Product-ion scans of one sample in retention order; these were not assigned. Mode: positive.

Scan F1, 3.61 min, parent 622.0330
MZ: [168.9769,186.9643,191.9913,225.9343,244.8987,244.9277,285.9571,299.9365,332.9343,335.9646,360.8238,374.9423,399.9741,497.0232,540.0014,542.6863,558.4136,622.0352]
i: [6,9,10,13,10,6,7,10,6,13,7,9,9,12,23,7,13,100]

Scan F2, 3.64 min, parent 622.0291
MZ: [196.9670,223.9362,244.9287,269.9391,287.9506,295.0201,309.9538,330.9579,331.9583,415.9791,416.9051,430.8793,455.9870,475.9926,476.9055,520.1957,536.0548,622.0275]
i: [14,8,9,14,9,14,8,8,9,14,14,9,17,9,9,11,9,100]

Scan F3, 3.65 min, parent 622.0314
MZ: [182.9695,225.9345,281.9284,289.0296,351.9666,383.8659,393.9041,394.0072,431.0608,450.9118,475.9908,476.0113,491.4196,512.6559,540.0126,558.0100,564.8232,622.0292]
i: [8,11,9,8,10,9,12,8,9,8,8,11,11,9,22,10,9,100]

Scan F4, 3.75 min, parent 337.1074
MZ: [145.0949,174.9888,176.9557,195.0180,270.9532,272.9496,298.8332,299.0976,299.6986,299.8844,315.1031,318.9088,319.8351,321.9731,334.8627,335.1892,335.2561,337.1064]
i: [8,5,4,8,9,6,5,7,7,4,4,8,4,4,5,5,4,100]

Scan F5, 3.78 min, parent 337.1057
MZ: [151.0134,199.0194,224.9532,243.9366,257.9264,258.0887,265.1016,288.8853,291.8887,296.9083,296.9509,331.3501,335.2029,337.1085]
i: [8,11,7,9,11,6,8,10,11,6,6,7,10,100]

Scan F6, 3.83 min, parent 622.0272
MZ: [197.0197,208.9638,212.9236,223.9484,290.9471,355.1954,371.9762,394.9705,463.7495,475.9780,527.9905,539.9604,540.0131,546.8712,572.9365,600.5349,619.2347,622.0280]
i: [5,5,5,6,8,6,5,7,9,6,7,7,11,7,5,7,6,100]

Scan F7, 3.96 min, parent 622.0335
MZ: [155.0066,182.9747,212.9049,227.9286,247.9333,274.8871,287.9620,328.8609,352.9511,354.9325,411.9763,432.1657,475.9959,477.9883,519.0812,546.5890,557.9100,622.0267]
i: [8,10,10,20,11,17,8,8,11,10,8,10,10,10,11,11,9,100]

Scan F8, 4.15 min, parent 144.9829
MZ: [84.9597,86.0615,121.9675,131.9624,144.9833]
i: [28,12,100,57,100]

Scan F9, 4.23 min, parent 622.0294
MZ: [128.9624,148.9810,224.9615,227.9185,228.9097,232.9323,248.9848,270.9863,318.8246,352.9458,385.1750,475.0263,504.3237,531.9562,540.8463,565.9600,567.9514,622.0337]
i: [7,11,8,7,8,7,8,8,7,9,6,7,8,7,11,8,9,100]

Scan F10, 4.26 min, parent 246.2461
MZ: [101.9493,125.0328,162.9780,165.0727,169.0850,185.9286,185.9594,202.0631,203.0207,225.0250,226.1833,226.9855,228.9235,229.0958,236.0239,238.9604,243.9328,246.2462]
i: [10,17,12,14,13,9,9,14,11,13,12,14,9,9,10,16,12,100]

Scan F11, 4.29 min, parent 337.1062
MZ: [101.0578,155.0032,157.0257,191.0091,197.0163,202.0986,211.0679,216.1248,218.0507,249.0537,250.1648,267.8892,282.1332,291.8464,307.9996,315.0957,335.1904,337.1085]
i: [9,7,7,8,8,9,9,6,8,6,12,6,7,7,10,7,8,100]

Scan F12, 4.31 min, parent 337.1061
MZ: [137.1261,146.1152,177.0576,182.9964,190.0696,190.9541,207.0161,232.0793,255.9993,261.9744,274.8583,278.0252,290.9251,296.1953,305.0129,322.1036,333.9093,337.1030]
i: [5,6,5,5,6,5,6,7,6,6,5,6,4,5,8,6,5,100]

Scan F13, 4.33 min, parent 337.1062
MZ: [200.9934,202.9950,218.8760,227.1299,233.9317,250.0348,256.0918,276.9842,293.8677,294.8899,294.9319,297.8521,305.9787,310.7921,317.0107,329.7365,335.2000,337.1065]
i: [7,11,7,11,9,7,8,8,7,6,7,7,8,9,13,7,8,100]

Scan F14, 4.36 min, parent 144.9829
MZ: [84.9592,121.9400,121.9663,122.0195,131.9621,132.9584,133.9586,144.9854]
i: [9,7,80,20,43,12,12,100]

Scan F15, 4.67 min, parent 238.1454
MZ: [120.0840,148.0782,152.9625,160.0185,165.9841,178.1052,178.1276,186.0172,196.9857,200.0207,215.9993,238.1459]
i: [12,19,13,9,9,11,83,12,6,10,10,100]

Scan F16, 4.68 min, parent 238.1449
MZ: [150.0311,159.0100,160.0139,178.1248,182.9280,183.1121,188.9219,189.0776,194.0934,200.0922,201.1057,212.9382,219.0497,222.0280,228.9652,232.0970,235.9458,238.1463]
i: [5,4,6,40,6,6,4,6,6,8,6,7,6,9,5,6,7,100]

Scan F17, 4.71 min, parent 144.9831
MZ: [84.9513,118.0812,121.9672,123.9664,131.9602,131.9817,144.9808]
i: [8,8,100,9,13,5,58]

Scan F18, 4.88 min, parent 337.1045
MZ: [100.9883,161.0056,206.9523,218.9439,227.0142,230.9703,234.9931,243.1004,283.0380,307.8811,309.1302,315.0526,321.1490,322.8820,327.9372,335.0753,335.2239,337.1063]
i: [4,4,4,8,7,4,5,6,7,5,5,4,5,5,5,5,6,100]

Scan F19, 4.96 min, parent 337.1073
MZ: [123.1200,124.0381,163.9875,195.0608,200.0342,211.1152,234.9659,252.9026,253.0419,258.0750,284.9360,302.9571,303.2082,311.8485,321.0209,327.1146,335.1190,337.1036]
i: [11,10,12,15,10,14,10,10,13,18,15,10,18,11,13,19,10,100]

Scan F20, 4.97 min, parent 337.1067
MZ: [164.9318,190.1270,205.0169,208.9436,209.0760,212.8959,243.9134,267.0433,268.8407,270.9948,277.1509,290.8739,299.1181,306.9782,307.8134,312.9051,315.9527,337.1035]
i: [5,7,9,11,5,8,9,8,8,6,6,5,9,6,6,7,6,100]

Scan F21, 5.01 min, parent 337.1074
MZ: [150.9365,172.0246,221.0250,227.0177,241.1033,243.0974,258.0178,259.8904,277.0772,285.0027,297.9364,316.1703,320.1253,325.0118,325.1707,333.9529,335.2569,337.1052]
i: [10,8,9,11,11,9,7,7,11,14,10,11,11,10,8,7,6,100]

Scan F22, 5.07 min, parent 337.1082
MZ: [154.9794,163.0379,175.1280,176.9770,216.0792,252.9789,260.9795,264.7158,286.9972,291.9394,292.9425,299.9522,304.0979,321.9605,323.3218,330.0386,333.3673,337.1046]
i: [9,7,10,8,7,9,9,7,9,8,7,9,9,8,8,8,8,100]

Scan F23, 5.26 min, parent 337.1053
MZ: [177.9363,217.0106,220.8820,228.8943,239.0878,263.0238,270.9969,275.9380,278.9726,282.9402,283.0662,288.9043,298.9163,313.0078,313.2089,321.2075,333.9056,337.1055]
i: [9,11,8,14,7,9,9,9,10,9,7,7,7,8,10,12,7,100]

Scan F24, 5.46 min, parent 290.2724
MZ: [139.0188,143.9972,145.1031,162.9141,197.0578,226.9346,229.0860,238.0575,238.0952,240.9010,242.2511,243.1723,249.9708,251.9413,266.9851,267.0323,268.9712,290.2733]
i: [6,5,5,7,5,4,5,4,7,4,32,4,5,5,3,6,6,100]

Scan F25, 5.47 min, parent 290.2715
MZ: [88.0764,122.0788,123.1197,143.0952,153.9372,175.0039,205.1637,208.0595,231.2940,242.2509,243.2510,246.9980,253.9302,258.0321,260.9463,264.8844,266.0031,290.2716]
i: [4,3,3,3,4,4,4,4,4,14,5,6,4,3,3,3,3,100]

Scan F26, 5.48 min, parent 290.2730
MZ: [118.0903,123.0828,149.1338,166.9650,175.0384,185.0145,192.9471,204.0155,209.9195,211.0161,220.9305,234.1004,242.2491,243.9584,257.9846,262.1229,273.9401,290.2709]
i: [5,4,4,5,4,5,4,5,4,4,5,5,31,5,5,5,5,100]

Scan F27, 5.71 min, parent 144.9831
MZ: [102.9780,103.9581,121.9679,123.9648,124.0136,131.9627,144.9864]
i: [11,8,100,7,8,28,67]

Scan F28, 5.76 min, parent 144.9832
MZ: [84.9577,104.0465,121.9680,123.9667,131.9609,144.9845]
i: [7,5,100,17,25,79]

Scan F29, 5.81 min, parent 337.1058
MZ: [131.0529,159.0816,228.8971,239.0260,244.9565,245.9181,246.9468,251.1065,274.0654,276.8808,279.0826,282.9919,301.7734,311.9250,316.0197,323.0569,323.9629,337.1061]
i: [7,8,7,9,10,6,7,8,11,6,10,7,9,6,8,9,8,100]

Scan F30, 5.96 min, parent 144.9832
MZ: [84.9605,119.9446,121.9670,122.8527,122.9638,123.9634,131.9614,133.9559,144.9842]
i: [10,5,100,3,4,15,40,10,58]

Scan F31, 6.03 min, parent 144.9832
MZ: [92.9408,119.9514,121.9675,123.9664,129.0809,131.9630,133.9632,144.9842]
i: [3,3,100,1,2,27,3,54]

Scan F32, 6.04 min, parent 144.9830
MZ: [121.9467,121.9671,122.9681,123.9399,123.9663,131.9610,133.9598,133.9758,144.9843]
i: [5,100,4,3,18,29,6,8,67]

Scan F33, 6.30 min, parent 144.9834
MZ: [121.9673,122.0183,123.9688,131.9623,133.9726,144.9845]
i: [100,5,10,48,5,50]

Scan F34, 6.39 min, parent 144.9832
MZ: [103.9547,121.9668,122.0198,123.9658,131.9645,133.9628,143.0100,144.9845]
i: [4,100,5,8,35,2,5,61]

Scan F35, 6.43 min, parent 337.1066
MZ: [101.0609,174.9563,178.0305,192.8852,214.9892,229.9961,234.9635,246.9870,265.1306,269.1394,291.0635,302.2143,305.0188,325.9359,329.3553,330.7890,332.1158,337.1092]
i: [10,4,5,6,5,5,4,4,4,5,5,4,7,5,5,6,5,100]

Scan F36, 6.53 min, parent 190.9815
MZ: [97.0643,113.9666,135.0575,144.9546,149.9532,150.0903,151.9543,153.9398,155.0392,158.0134,160.0380,167.0751,167.9636,168.9417,169.9493,171.0593,173.0868,183.0083]
i: [9,9,12,11,100,9,19,9,8,8,8,17,51,11,9,10,9,11]

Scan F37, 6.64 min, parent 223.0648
MZ: [128.0192,133.0527,141.9194,159.9346,162.9955,171.9441,179.9710,181.9735,182.9830,187.0274,191.0008,196.0250,198.0430,200.9705,207.0191,207.0413,217.0012,223.0664]
i: [14,13,16,15,15,14,12,22,14,20,28,12,14,14,12,37,16,100]

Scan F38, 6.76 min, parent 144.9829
MZ: [84.9620,90.9486,98.9903,121.9671,122.9681,123.9668,131.9628,133.9614,144.9833]
i: [3,4,2,100,6,15,32,3,52]

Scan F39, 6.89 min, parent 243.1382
MZ: [116.9932,117.9899,118.9434,140.0070,141.9279,143.9970,159.9476,177.9443,192.0924,194.9893,199.9397,200.9664,215.9731,217.9869,222.9928,224.0033,233.1553,243.1383]
i: [12,10,9,9,10,14,14,17,12,7,9,10,12,9,8,8,11,100]

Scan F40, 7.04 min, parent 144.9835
MZ: [102.8940,114.9561,121.9671,122.9702,123.9664,131.9636,132.0258,133.9632,136.9583,144.9854]
i: [4,3,100,2,14,38,4,6,2,57]

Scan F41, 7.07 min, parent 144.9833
MZ: [84.9607,104.0170,114.9581,120.8996,121.9422,121.9677,122.9686,123.9648,131.9631,133.9594,144.9842]
i: [3,3,2,2,3,100,3,26,35,3,89]

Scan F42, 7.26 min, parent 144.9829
MZ: [103.9571,121.9659,122.9716,123.9648,124.1306,131.9615,133.9614,144.9844]
i: [3,100,1,6,1,34,11,68]

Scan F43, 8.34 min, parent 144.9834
MZ: [84.9606,85.0405,103.9569,121.9676,122.9704,123.9653,131.9638,132.9590,133.9632,144.9843]
i: [2,1,1,100,6,8,40,1,4,59]

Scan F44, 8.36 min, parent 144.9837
MZ: [84.9612,100.9869,102.9706,105.9565,121.9669,122.9675,123.9664,131.9626,133.9573,144.9847]
i: [2,1,1,1,100,4,18,30,4,50]

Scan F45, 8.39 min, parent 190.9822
MZ: [105.0335,105.9653,129.0224,131.9685,144.0013,149.0846,149.9549,150.9489,151.9484,153.9843,155.9498,167.9673,168.9658,169.9602,185.9822,186.1257,186.9523,187.1162]
i: [10,21,9,10,7,12,100,15,24,9,9,68,12,23,16,8,10,10]

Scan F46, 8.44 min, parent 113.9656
MZ: [90.9485,91.0019,92.0002,94.0059,100.0105,100.9461,101.0005,102.0091,103.0073,104.0074,109.9434,113.9635]
i: [42,74,84,31,97,23,45,39,95,41,36,100]

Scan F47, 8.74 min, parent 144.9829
MZ: [121.9667,122.9693,123.9642,131.9631,133.9604,144.9833]
i: [100,2,9,30,4,60]

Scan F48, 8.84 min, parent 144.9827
MZ: [103.9567,121.9665,123.9645,131.9626,133.9610,144.9830]
i: [2,100,7,29,3,56]

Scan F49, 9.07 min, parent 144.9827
MZ: [121.9668,122.9698,123.9635,131.9625,132.0355,132.9609,133.9584,144.9834]
i: [100,2,10,37,1,2,6,52]

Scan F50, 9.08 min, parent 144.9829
MZ: [103.9505,121.9670,122.9656,123.9652,131.9622,133.9602,144.9827]
i: [1,100,1,12,36,3,62]

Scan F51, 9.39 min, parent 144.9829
MZ: [121.9668,123.9642,131.9624,133.9599,144.9833]
i: [100,9,37,4,59]

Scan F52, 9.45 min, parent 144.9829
MZ: [121.9667,123.9646,131.9621,133.9596,144.9829]
i: [100,14,27,4,58]

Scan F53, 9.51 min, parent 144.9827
MZ: [103.9576,121.9666,122.9676,123.9663,131.9625,133.9607,144.9834]
i: [1,100,2,11,28,6,66]

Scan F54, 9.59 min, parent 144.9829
MZ: [121.9667,122.9711,123.9642,131.9617,133.9608,144.9829]
i: [100,3,12,35,4,55]

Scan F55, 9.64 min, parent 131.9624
MZ: [91.9286,98.9542,102.8944,103.9498,105.9481,107.9371,121.9675,123.8705,123.9717,131.9609]
i: [3,3,3,4,4,3,100,3,6,32]

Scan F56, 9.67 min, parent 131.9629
MZ: [90.9378,103.9554,104.9971,121.9675,122.9700,123.9665,131.9632]
i: [4,5,5,100,5,3,39]

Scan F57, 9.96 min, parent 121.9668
MZ: [82.9387,98.9385,103.9565,104.9494,108.9374,121.9677]
i: [2,3,4,3,4,100]

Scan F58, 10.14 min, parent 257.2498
MZ: [80.9497,83.0537,97.0680,103.0748,111.0802,115.0774,137.1345,159.1419,171.9780,177.0524,178.1753,203.1430,214.9077,215.2010,216.9637,218.9849,236.2091,257.2510]
i: [9,9,11,18,11,9,11,11,11,10,13,15,17,31,11,12,21,100]

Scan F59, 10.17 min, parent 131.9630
MZ: [103.9480,121.9666,123.9625,131.9610]
i: [6,100,11,15]

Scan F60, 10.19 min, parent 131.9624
MZ: [121.9667,123.9668,131.9634]
i: [100,12,17]

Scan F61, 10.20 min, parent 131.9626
MZ: [103.9471,107.9399,121.9670,122.9651,123.9641,131.9625]
i: [4,5,100,4,14,39]

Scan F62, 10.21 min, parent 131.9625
MZ: [88.0033,89.9330,102.8867,103.9568,117.9426,121.9672,123.9689,131.9641]
i: [2,3,2,2,3,100,8,30]

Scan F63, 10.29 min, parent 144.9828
MZ: [103.9565,121.9400,121.9664,122.9682,123.9653,131.9620,133.9622,144.9829]
i: [2,1,100,1,13,40,4,65]

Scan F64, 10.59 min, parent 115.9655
MZ: [82.9977,91.9992,93.0030,101.0040,104.0109,115.9647]
i: [31,23,47,8,69,100]

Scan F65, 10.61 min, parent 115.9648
MZ: [74.9390,82.9970,83.9972,92.0009,93.0008,101.0060,105.0075]
i: [8,17,17,100,17,28,10]

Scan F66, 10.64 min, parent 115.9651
MZ: [82.9954,92.0001,92.9390,92.9991,94.0992,101.0028,104.0028,114.0189]
i: [40,88,16,100,26,47,21,27]

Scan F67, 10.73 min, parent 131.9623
MZ: [103.9533,107.9433,121.9665,131.9618]
i: [4,4,100,25]

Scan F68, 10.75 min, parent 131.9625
MZ: [105.9433,107.9443,121.9668,122.9679,123.9635,131.9631]
i: [4,3,100,4,16,34]

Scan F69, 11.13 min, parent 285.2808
MZ: [103.0784,130.9650,159.1359,173.1557,177.1664,181.1988,183.2142,214.1988,228.8889,229.2150,237.8868,242.9287,243.1454,243.9059,245.1563,262.9842,265.1442,285.2811]
i: [7,6,5,9,6,4,6,7,5,5,7,5,8,4,6,6,4,100]

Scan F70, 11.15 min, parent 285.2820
MZ: [83.0863,87.0410,89.0617,97.0675,97.1002,101.0531,103.0789,139.1166,153.1332,158.9672,163.1357,192.1943,233.9030,243.0500,261.8990,270.1839,282.9055,285.2841]
i: [8,9,13,8,5,6,5,8,9,5,7,8,5,5,5,7,6,100]

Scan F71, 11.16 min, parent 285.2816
MZ: [85.1026,89.0583,97.1002,103.0740,111.1165,117.0906,140.9657,147.0163,147.0444,153.1255,163.1394,167.1401,200.9467,202.9370,232.1297,235.8761,257.2449,285.2787]
i: [16,9,10,16,9,19,10,9,9,15,8,12,8,10,13,10,8,100]

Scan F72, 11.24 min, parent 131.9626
MZ: [103.9512,105.9426,107.9513,109.9392,121.9670,123.9641,131.9633]
i: [3,3,4,3,100,13,25]

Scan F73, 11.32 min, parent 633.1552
MZ: [195.1015,223.0619,268.0011,268.9950,292.8971,298.0864,300.0579,301.0614,355.0690,357.0770,371.1093,372.7041,373.0990,397.9356,417.0251,508.5654,592.9302,633.1528]
i: [5,10,6,4,5,4,5,8,5,4,5,6,7,4,8,4,4,100]

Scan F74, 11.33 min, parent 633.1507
MZ: [159.0080,178.8491,206.9739,207.0365,223.0597,262.8453,323.9297,357.0617,362.9231,380.3193,411.1649,445.8408,457.0699,460.8292,465.7599,470.9162,506.1093,633.1505]
i: [5,4,4,5,6,4,4,7,5,6,4,4,6,4,7,4,4,100]

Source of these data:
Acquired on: maXis 4G
Sample: run type: blank
Dataset: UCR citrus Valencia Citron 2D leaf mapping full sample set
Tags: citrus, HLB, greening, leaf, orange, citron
